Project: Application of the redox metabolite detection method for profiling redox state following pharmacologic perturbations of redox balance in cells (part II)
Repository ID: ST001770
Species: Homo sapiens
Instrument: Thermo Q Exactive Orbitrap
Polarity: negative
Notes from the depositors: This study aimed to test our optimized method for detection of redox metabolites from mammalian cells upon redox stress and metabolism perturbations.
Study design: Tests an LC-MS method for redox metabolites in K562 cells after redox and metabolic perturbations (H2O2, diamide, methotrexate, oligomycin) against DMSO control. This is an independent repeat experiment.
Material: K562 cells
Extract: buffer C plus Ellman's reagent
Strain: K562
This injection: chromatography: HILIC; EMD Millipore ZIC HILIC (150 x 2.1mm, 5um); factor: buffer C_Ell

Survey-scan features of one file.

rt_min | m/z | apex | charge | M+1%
18.90 | 632.795 | 2.6e6 | 1 | 10
18.90 | 229.935 | 2.5e6 | - | -
18.90 | 685.779 | 2.2e6 | - | -
18.90 | 738.760 | 2.0e6 | - | -
18.90 | 348.388 | 1.5e6 | 2 | 44
18.90 | 771.748 | 1.5e6 | - | -
18.90 | 401.370 | 1.4e6 | - | -
18.90 | 877.713 | 1.2e6 | - | -
18.90 | 145.984 | 1.2e6 | - | -
18.94 | 122.968 | 6.2e7 | - | -
18.94 | 100.986 | 2.7e7 | - | -
18.94 | 206.950 | 1.5e7 | 1 | 3
18.94 | 166.958 | 1.2e7 | - | -
18.94 | 184.968 | 4.6e6 | - | -
18.94 | 930.694 | 4.2e6 | 1 | 16
18.94 | 579.812 | 2.6e6 | 1 | 11
18.94 | 230.936 | 1.3e6 | - | -
18.94 | 314.900 | 1.3e6 | - | -
18.94 | 368.384 | 1.2e6 | 2 | 70
18.96 | 440.861 | 2.4e7 | - | -
18.96 | 506.832 | 1.3e7 | - | -
18.96 | 559.816 | 2.4e6 | - | -
18.98 | 228.932 | 9.3e7 | - | -
18.98 | 188.939 | 9.2e7 | 1 | 2
18.98 | 546.825 | 7.9e6 | 1 | 7
18.98 | 401.872 | 2.6e6 | 1 | 42
18.98 | 665.781 | 2.1e6 | 1 | 12
19.44 | 244.906 | 1.5e6 | 1 | 2
19.48 | 204.913 | 3.2e6 | 1 | 2
19.50 | 260.880 | 1.4e6 | 1 | 3
19.55 | 116.960 | 2.2e7 | - | -
19.55 | 72.970 | 7.0e6 | - | -
19.55 | 154.916 | 4.8e6 | - | -
19.55 | 138.942 | 3.3e6 | 1 | 2
19.55 | 118.958 | 1.6e6 | - | -
19.55 | 182.931 | 1.3e6 | - | -
19.59 | 220.887 | 6.5e6 | 1 | 2
19.59 | 276.854 | 3.1e6 | 1 | 2
19.59 | 358.800 | 2.0e6 | 1 | 4
19.66 | 95.986 | 1.2e6 | - | -
19.70 | 436.774 | 1.2e6 | 1 | 6
19.72 | 236.861 | 2.6e7 | 1 | 3
19.72 | 374.774 | 4.7e6 | 1 | 3
19.72 | 512.686 | 1.4e6 | 1 | 7
19.73 | 116.960 | 3.2e7 | 1 | 1
19.73 | 72.970 | 9.7e6 | - | -
19.73 | 160.950 | 9.0e6 | 1 | 2
19.73 | 154.916 | 8.8e6 | 1 | 2
19.73 | 198.905 | 8.3e6 | 1 | 2
19.73 | 292.828 | 7.5e6 | 1 | 2
19.73 | 336.818 | 3.6e6 | - | -
19.73 | 430.740 | 1.9e6 | 1 | 3
19.73 | 139.976 | 1.3e6 | - | -
19.73 | 216.916 | 1.2e6 | - | -
